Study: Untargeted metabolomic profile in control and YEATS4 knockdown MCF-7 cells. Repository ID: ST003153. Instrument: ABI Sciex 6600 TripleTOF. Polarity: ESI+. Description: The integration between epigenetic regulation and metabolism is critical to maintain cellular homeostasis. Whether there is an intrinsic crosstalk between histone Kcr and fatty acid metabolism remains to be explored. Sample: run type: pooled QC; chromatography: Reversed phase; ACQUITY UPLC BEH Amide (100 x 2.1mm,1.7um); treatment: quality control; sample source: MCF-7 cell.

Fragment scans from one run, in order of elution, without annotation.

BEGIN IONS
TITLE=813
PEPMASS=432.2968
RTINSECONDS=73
89.062 100
133.090 73
45.035 25
177.115 21
87.045 4
415.271 4
131.075 3
221.142 3
END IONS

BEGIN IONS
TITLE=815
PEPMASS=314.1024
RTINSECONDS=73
136.066 100
97.030 67
164.066 6
57.071 4
141.108 4
178.072 4
314.099 4
END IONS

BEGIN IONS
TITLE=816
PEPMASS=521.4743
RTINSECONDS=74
95.085 100
69.071 76
133.089 76
81.072 50
83.088 50
197.228 50
211.210 50
249.057 50
258.201 50
297.165 50
334.893 50
424.944 50
145.067 26
145.976 26
149.139 26
155.009 26
159.052 26
159.966 26
162.201 26
173.003 26
177.111 26
177.903 26
178.100 26
180.977 26
184.125 26
187.106 26
189.128 26
201.241 26
300.898 26
313.131 26
314.121 26
314.976 26
315.248 26
316.284 26
318.954 26
376.213 26
END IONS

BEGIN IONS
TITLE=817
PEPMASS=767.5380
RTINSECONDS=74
626.542 100
578.548 13
184.076 10
625.543 10
339.303 5
185.076 4
340.311 4
577.538 4
750.524 4
END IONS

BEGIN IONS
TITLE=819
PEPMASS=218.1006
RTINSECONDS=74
145.082 100
147.058 12
118.071 12
END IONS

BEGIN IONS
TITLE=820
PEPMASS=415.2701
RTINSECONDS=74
145.086 100
89.062 67
100.042 67
133.095 67
326.981 67
124.953 33
125.142 33
142.040 33
143.067 33
146.076 33
147.061 33
151.126 33
151.880 33
165.020 33
169.917 33
174.868 33
174.972 33
176.154 33
179.120 33
180.048 33
181.047 33
184.822 33
187.965 33
194.093 33
197.159 33
206.026 33
208.864 33
209.840 33
221.169 33
233.095 33
239.296 33
259.875 33
264.899 33
268.966 33
280.112 33
289.265 33
END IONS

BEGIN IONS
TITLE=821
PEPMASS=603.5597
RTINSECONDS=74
603.567 100
265.268 6
67.053 5
69.071 5
81.072 5
135.118 5
83.088 3
95.089 3
97.099 3
111.121 3
121.103 3
123.121 3
137.135 3
167.150 3
199.201 3
247.246 3
526.842 3
124.100 2
165.173 2
172.016 2
189.047 2
203.234 2
204.010 2
207.880 2
224.813 2
227.925 2
230.284 2
278.339 2
290.200 2
302.807 2
304.745 2
311.231 2
320.241 2
323.286 2
323.658 2
329.300 2
END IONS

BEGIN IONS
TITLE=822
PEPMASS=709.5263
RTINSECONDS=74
184.077 100
185.084 46
186.087 34
187.087 7
603.550 4
END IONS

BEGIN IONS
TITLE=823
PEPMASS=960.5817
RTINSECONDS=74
709.564 100
298.103 83
112.894 16
152.113 16
184.079 16
185.084 16
186.085 16
236.022 16
251.101 16
296.833 16
334.924 16
430.769 16
457.502 16
500.695 16
529.394 16
539.540 16
553.530 16
598.478 16
806.666 16
837.994 16
960.571 16
180.182 8
183.948 8
189.051 8
218.234 8
221.034 8
222.138 8
224.259 8
225.287 8
228.942 8
229.274 8
332.754 8
334.677 8
431.738 8
497.731 8
499.086 8
END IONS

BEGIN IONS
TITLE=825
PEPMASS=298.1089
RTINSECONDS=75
136.066 100
61.012 4
END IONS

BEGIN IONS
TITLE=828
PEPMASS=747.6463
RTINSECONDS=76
184.079 100
185.082 19
END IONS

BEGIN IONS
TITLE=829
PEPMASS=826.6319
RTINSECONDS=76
747.601 100
184.081 71
808.607 25
651.551 17
685.557 13
794.502 13
86.095 9
91.972 9
112.869 9
154.825 9
249.225 9
260.211 9
361.284 9
363.100 9
374.386 9
387.793 9
408.472 9
457.126 9
473.199 9
558.613 9
572.106 9
579.810 9
663.646 9
728.545 9
732.899 9
763.104 9
793.441 9
809.458 9
285.840 4
286.166 4
287.730 4
289.781 4
291.079 4
292.085 4
297.839 4
314.350 4
END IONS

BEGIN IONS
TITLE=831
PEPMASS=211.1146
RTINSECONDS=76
70.065 100
114.059 90
86.063 81
98.064 38
68.050 18
152.076 18
194.083 18
58.068 12
110.063 12
117.039 12
134.060 12
184.089 12
43.015 6
44.043 6
60.054 6
81.041 6
85.066 6
88.029 6
92.057 6
92.862 6
95.046 6
96.054 6
98.967 6
108.045 6
109.055 6
120.071 6
122.028 6
123.085 6
125.098 6
135.019 6
136.077 6
137.081 6
153.048 6
163.058 6
165.119 6
166.052 6
END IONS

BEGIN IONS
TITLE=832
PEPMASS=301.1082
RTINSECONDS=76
136.067 100
137.069 82
89.061 64
90.066 28
45.034 28
134.091 17
150.062 13
46.038 9
57.072 9
63.009 9
77.023 9
86.064 9
133.094 9
194.081 9
211.104 9
41.055 4
64.007 4
87.047 4
90.886 4
93.056 4
96.083 4
98.010 4
98.949 4
103.140 4
105.014 4
118.911 4
135.082 4
138.071 4
166.054 4
167.090 4
170.126 4
170.840 4
174.175 4
180.003 4
226.199 4
230.145 4
END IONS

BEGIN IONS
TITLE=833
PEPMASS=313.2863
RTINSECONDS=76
136.066 100
85.105 75
69.073 50
71.088 50
81.071 50
91.059 50
123.085 50
57.072 25
67.055 25
92.058 25
93.995 25
95.083 25
96.872 25
97.062 25
99.076 25
100.111 25
101.058 25
102.001 25
103.020 25
109.101 25
127.113 25
137.069 25
149.038 25
177.043 25
230.929 25
232.088 25
235.045 25
240.033 25
241.820 25
243.032 25
244.874 25
247.887 25
248.082 25
250.089 25
254.085 25
258.301 25
END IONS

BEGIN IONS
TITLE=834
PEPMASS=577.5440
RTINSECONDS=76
577.541 100
95.092 7
265.263 7
71.088 6
97.104 4
109.100 4
123.125 4
135.123 4
137.135 4
239.254 4
57.072 3
69.072 3
77.061 3
81.073 3
83.086 3
200.086 3
221.245 3
325.204 3
381.344 3
527.226 3
575.773 3
136.066 1
139.148 1
141.133 1
149.136 1
153.120 1
165.162 1
167.101 1
171.176 1
173.162 1
188.978 1
193.244 1
196.893 1
202.099 1
204.928 1
208.253 1
END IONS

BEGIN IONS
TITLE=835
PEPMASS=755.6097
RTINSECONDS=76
184.081 100
696.492 96
577.555 68
146.989 17
572.510 17
601.539 17
614.537 17
753.260 17
86.098 12
185.082 12
373.834 12
550.515 12
183.961 6
186.054 6
186.881 6
192.859 6
200.112 6
201.908 6
226.022 6
226.819 6
239.241 6
256.177 6
272.968 6
282.705 6
288.706 6
294.764 6
300.160 6
302.159 6
306.816 6
309.815 6
310.210 6
313.290 6
316.747 6
317.916 6
593.233 6
594.260 6
END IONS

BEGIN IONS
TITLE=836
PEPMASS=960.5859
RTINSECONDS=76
298.103 100
755.572 94
696.488 26
184.077 18
442.829 18
512.471 18
729.786 18
854.687 18
942.545 18
960.575 18
159.991 9
163.047 9
165.835 9
166.094 9
173.162 9
176.018 9
176.941 9
177.878 9
179.059 9
185.114 9
191.972 9
213.958 9
243.960 9
309.293 9
313.243 9
323.048 9
328.316 9
329.823 9
400.451 9
452.242 9
454.043 9
475.391 9
492.293 9
496.515 9
582.795 9
587.980 9
END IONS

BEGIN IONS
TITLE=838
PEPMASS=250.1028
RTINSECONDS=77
136.065 100
END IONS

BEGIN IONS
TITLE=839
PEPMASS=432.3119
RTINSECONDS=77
89.061 100
133.089 90
45.035 23
177.118 21
415.268 7
87.046 3
END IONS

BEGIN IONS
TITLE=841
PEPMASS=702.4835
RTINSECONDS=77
184.077 100
561.513 8
END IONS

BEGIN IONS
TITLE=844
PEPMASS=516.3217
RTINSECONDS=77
499.299 100
89.062 75
143.019 75
42.981 50
87.045 50
111.046 50
133.087 50
144.023 50
301.824 50
304.891 50
305.174 50
325.330 50
492.137 50
117.096 25
118.946 25
126.967 25
154.086 25
155.073 25
156.023 25
160.119 25
162.826 25
217.906 25
221.138 25
225.181 25
239.111 25
245.076 25
245.921 25
247.161 25
279.226 25
282.899 25
284.288 25
285.222 25
286.853 25
291.782 25
298.321 25
302.205 25
END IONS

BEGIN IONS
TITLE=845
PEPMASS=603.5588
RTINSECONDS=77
603.559 100
83.086 8
265.260 8
81.073 5
54.073 3
67.057 3
69.074 3
71.088 3
93.072 3
95.092 3
97.106 3
109.101 3
121.105 3
123.120 3
135.121 3
247.254 3
304.771 3
321.295 3
509.325 3
569.450 3
139.117 2
140.868 2
143.127 2
143.824 2
146.979 2
149.134 2
151.154 2
153.130 2
155.078 2
163.145 2
165.148 2
177.120 2
180.994 2
323.961 2
333.079 2
334.407 2
END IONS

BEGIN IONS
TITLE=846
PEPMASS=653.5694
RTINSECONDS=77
653.575 100
603.573 46
182.122 18
184.077 18
186.087 18
256.735 18
265.260 18
299.685 18
305.380 18
365.202 18
377.934 18
394.075 18
411.006 18
423.380 18
476.448 18
514.904 18
247.789 9
252.231 9
255.294 9
266.239 9
266.720 9
299.125 9
309.297 9
315.692 9
322.071 9
325.716 9
327.133 9
327.896 9
328.232 9
329.269 9
334.327 9
336.244 9
347.886 9
351.795 9
359.877 9
360.283 9
END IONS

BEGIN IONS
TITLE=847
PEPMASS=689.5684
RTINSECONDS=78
548.498 100
547.498 8
184.077 3
END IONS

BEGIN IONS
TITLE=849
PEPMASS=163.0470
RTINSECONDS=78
117.061 100
130.070 77
106.069 32
132.084 32
84.081 19
120.085 15
45.034 13
80.051 13
115.055 8
57.071 4
91.056 4
92.055 3
END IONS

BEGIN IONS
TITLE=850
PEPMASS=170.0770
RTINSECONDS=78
170.075 100
143.065 58
153.050 41
116.055 29
93.060 18
128.051 13
65.040 9
117.065 9
142.057 9
92.054 6
107.051 6
130.071 6
43.019 4
44.049 4
53.041 4
72.085 4
77.038 4
81.047 4
89.045 4
125.076 4
131.084 4
154.036 4
160.203 4
94.066 2
96.064 2
97.044 2
101.041 2
105.053 2
105.881 2
106.071 2
108.031 2
108.877 2
111.095 2
115.059 2
118.871 2
119.021 2
END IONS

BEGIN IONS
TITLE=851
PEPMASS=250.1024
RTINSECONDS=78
136.066 100
101.065 3
END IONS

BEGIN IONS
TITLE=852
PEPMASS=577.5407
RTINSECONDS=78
577.538 100
239.244 8
95.087 8
265.263 5
121.105 4
71.086 3
81.070 3
83.092 3
97.106 3
136.072 3
111.121 2
57.076 2
67.056 2
69.073 2
85.105 2
109.110 2
123.124 2
135.122 2
149.134 2
113.136 1
122.106 1
125.139 1
137.137 1
139.152 1
153.012 1
163.150 1
167.146 1
177.173 1
237.231 1
247.248 1
298.099 1
305.757 1
329.257 1
437.422 1
503.517 1
510.422 1
END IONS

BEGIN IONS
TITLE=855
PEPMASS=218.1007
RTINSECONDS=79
145.081 100
147.060 21
157.079 9
118.068 8
146.064 6
173.077 5
130.073 4
70.067 4
88.078 4
91.058 3
END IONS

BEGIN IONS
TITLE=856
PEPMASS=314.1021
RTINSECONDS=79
136.064 100
97.029 60
164.063 15
41.038 7
145.082 7
45.036 5
56.059 5
67.055 5
70.068 5
95.091 5
103.027 5
123.124 5
130.074 5
141.115 5
162.081 5
178.079 5
183.061 5
189.100 5
191.840 5
194.126 5
210.233 5
229.272 5
268.116 5
END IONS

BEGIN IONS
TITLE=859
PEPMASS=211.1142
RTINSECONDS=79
211.110 100
70.067 99
86.064 60
98.064 60
114.064 36
51.024 12
56.048 12
58.074 12
68.060 12
84.041 12
106.934 12
140.047 12
161.077 12
184.085 12
199.810 12
148.051 10
149.077 10
149.844 10
149.971 10
151.093 10
151.906 10
152.080 10
153.127 10
154.809 10
155.117 10
156.876 10
157.996 10
158.910 10
159.096 10
161.829 10
163.092 10
166.052 10
167.066 10
167.974 10
175.931 10
193.074 10
END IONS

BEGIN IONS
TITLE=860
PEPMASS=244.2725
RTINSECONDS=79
130.071 100
44.051 34
62.061 25
71.086 25
57.074 17
85.106 17
43.061 8
69.059 8
77.038 8
86.056 8
93.048 8
96.044 8
103.059 8
111.081 8
117.052 8
121.072 8
130.946 8
132.907 8
143.062 8
144.072 8
153.945 8
200.946 8
207.182 8
211.122 8
159.155 7
160.124 7
161.124 7
166.957 7
167.985 7
169.815 7
169.991 7
170.917 7
173.046 7
178.994 7
182.916 7
184.137 7
END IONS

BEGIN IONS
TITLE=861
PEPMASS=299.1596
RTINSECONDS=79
136.064 100
137.071 69
61.012 9
69.036 5
135.086 4
75.028 3
END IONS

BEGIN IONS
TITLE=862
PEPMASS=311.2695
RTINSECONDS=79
136.067 100
137.068 84
69.071 50
83.088 50
95.091 50
107.086 50
209.126 50
57.072 34
81.046 34
97.106 34
119.038 34
121.103 34
131.070 34
135.123 34
193.117 34
205.077 34
214.016 34
237.140 34
44.991 17
51.934 17
55.053 17
59.053 17
108.992 17
110.063 17
123.072 17
127.082 17
128.080 17
134.058 17
138.017 17
142.051 17
145.035 17
149.103 17
151.913 17
181.092 17
197.080 17
198.078 17
END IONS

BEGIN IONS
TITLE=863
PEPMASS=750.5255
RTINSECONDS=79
184.079 100
185.078 16
609.517 13
575.537 10
578.562 10
70.072 7
465.861 7
496.340 7
519.392 7
526.868 7
557.534 7
561.517 7
645.007 7
668.939 7
718.539 7
732.530 7
743.867 7
181.108 3
186.087 3
187.228 3
196.990 3
202.993 3
204.816 3
206.965 3
209.175 3
210.223 3
272.084 3
276.189 3
276.707 3
283.228 3
288.689 3
292.056 3
613.973 3
614.489 3
621.591 3
625.005 3
END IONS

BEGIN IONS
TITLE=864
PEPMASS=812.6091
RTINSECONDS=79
184.079 100
750.609 49
502.325 16
671.522 16
727.541 16
794.582 16
185.086 10
186.081 10
200.924 10
348.324 10
361.298 10
452.326 10
675.556 10
679.799 10
681.204 10
732.564 10
192.955 5
199.256 5
200.122 5
261.709 5
268.984 5
277.777 5
283.838 5
284.876 5
287.230 5
288.140 5
290.785 5
291.857 5
293.788 5
295.177 5
307.058 5
311.765 5
311.946 5
314.904 5
315.049 5
315.857 5
END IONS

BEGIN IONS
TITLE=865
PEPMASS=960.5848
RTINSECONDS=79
298.111 100
812.669 60
960.589 45
136.066 30
339.710 30
461.790 30
702.927 30
248.000 15
261.211 15
285.180 15
292.837 15
294.282 15
295.194 15
300.796 15
314.057 15
317.015 15
322.963 15
433.004 15
444.330 15
448.725 15
454.675 15
456.832 15
458.236 15
458.705 15
464.136 15
467.281 15
467.907 15
473.181 15
474.414 15
474.953 15
475.097 15
482.508 15
483.691 15
485.089 15
487.072 15
491.901 15
END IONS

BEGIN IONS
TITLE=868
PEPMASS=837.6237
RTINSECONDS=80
184.078 100
185.076 8
240.282 6
284.310 6
549.510 6
680.613 6
49.929 4
83.871 4
101.102 4
102.892 4
125.001 4
181.833 4
201.243 4
262.064 4
286.844 4
300.106 4
375.932 4
383.350 4
386.292 4
399.228 4
402.856 4
435.302 4
450.307 4
478.208 4
515.096 4
516.488 4
525.324 4
538.509 4
538.757 4
554.046 4
578.548 4
631.600 4
644.850 4
732.587 4
740.337 4
752.605 4
END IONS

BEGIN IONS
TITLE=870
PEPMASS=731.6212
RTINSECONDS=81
184.079 100
185.084 12
END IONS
